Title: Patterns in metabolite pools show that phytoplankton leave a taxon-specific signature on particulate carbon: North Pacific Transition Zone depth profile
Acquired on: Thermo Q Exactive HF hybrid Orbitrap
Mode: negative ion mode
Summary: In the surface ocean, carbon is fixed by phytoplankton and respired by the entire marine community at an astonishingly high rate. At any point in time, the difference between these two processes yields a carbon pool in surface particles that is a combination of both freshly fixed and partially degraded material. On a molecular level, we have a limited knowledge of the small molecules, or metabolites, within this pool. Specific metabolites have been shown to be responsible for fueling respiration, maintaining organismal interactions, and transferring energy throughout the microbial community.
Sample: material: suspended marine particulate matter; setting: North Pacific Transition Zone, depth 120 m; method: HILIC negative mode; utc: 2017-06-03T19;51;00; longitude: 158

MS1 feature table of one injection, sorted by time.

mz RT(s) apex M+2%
491.489 662 1.7e5 -
785.004 662 1.3e5 -
543.493 662 1.3e5 -
438.485 662 1.2e5 -
487.495 662 1.1e5 -
385.482 662 1.0e5 -
518.989 662 8.9e4 -
439.484 662 8.0e4 -
231.953 662 7.3e4 -
402.946 662 4.6e4 -
804.668 662 4.4e4 -
521.984 662 3.5e4 -
733.000 662 3.4e4 -
462.491 662 2.6e4 -
305.977 663 2.8e5 -
596.497 663 2.4e5 -
622.998 663 2.0e5 -
352.990 663 1.4e5 -
598.494 663 1.3e5 -
542.495 663 1.2e5 -
625.994 663 1.1e5 -
594.500 663 1.1e5 -
787.001 663 9.9e4 -
405.993 663 8.9e4 -
841.002 663 8.5e4 -
731.003 663 7.7e4 -
834.013 663 7.4e4 -
413.981 663 7.2e4 -
360.978 663 6.3e4 -
676.002 663 5.9e4 -
229.956 663 4.9e4 -
236.896 663 4.8e4 -
648.501 663 4.7e4 -
756.505 663 3.5e4 -
573.990 663 2.5e4 -
182.943 663 2.3e4 -
126.903 665 4.1e5 -
94.924 665 3.2e5 -
112.985 665 1.8e5 -
116.917 665 1.0e5 -
126.935 665 5.5e4 -
217.030 665 3.9e4 -
188.880 666 3.9e5 -
138.920 666 3.2e5 -
186.882 666 3.0e5 -
190.877 666 2.2e5 -
169.917 666 1.6e5 -
248.054 666 1.5e5 -
228.904 666 1.1e5 -
84.008 667 3.8e5 -
136.891 667 1.6e5 -
230.902 667 6.1e4 -
117.018 667 5.0e4 -
152.947 668 4.7e5 -
169.833 668 4.0e5 -
120.954 668 3.8e5 -
134.894 668 3.6e5 -
167.836 668 3.5e5 -
108.936 668 2.9e5 -
171.831 668 2.3e5 -
170.833 668 1.9e5 -
196.065 668 1.2e5 -
168.836 668 1.1e5 -
60.983 669 4.5e5 -
140.918 669 3.6e5 -
60.870 669 2.6e5 -
151.951 669 2.5e5 -
122.951 669 2.0e5 -
116.906 669 1.6e5 -
178.945 669 9.9e4 -
119.985 669 7.5e4 -
155.059 670 2.8e5 -
166.927 670 1.2e5 -
172.830 670 1.1e5 -
162.893 670 5.3e4 -
246.058 670 4.4e5 -
138.859 670 1.6e5 -
226.907 670 1.5e5 -
96.723 670 8.0e4 -
97.215 670 6.6e4 -
209.942 671 7.9e4 -
115.003 672 1.4e5 -
210.938 672 1.4e5 -
107.024 672 1.1e5 -
96.987 672 7.9e4 -
103.988 672 7.4e4 -
96.953 673 2.0e5 -
154.944 673 1.4e5 -
118.040 673 1.3e5 -
257.940 673 1.3e5 -
90.009 674 8.3e4 -
97.019 674 8.2e4 -
101.959 674 7.2e4 -
160.896 674 6.5e4 -
221.801 674 6.5e4 -
178.815 675 3.1e5 -
61.036 675 1.4e5 -
96.918 675 1.1e5 -
142.916 676 3.9e5 -
145.051 676 2.9e5 -
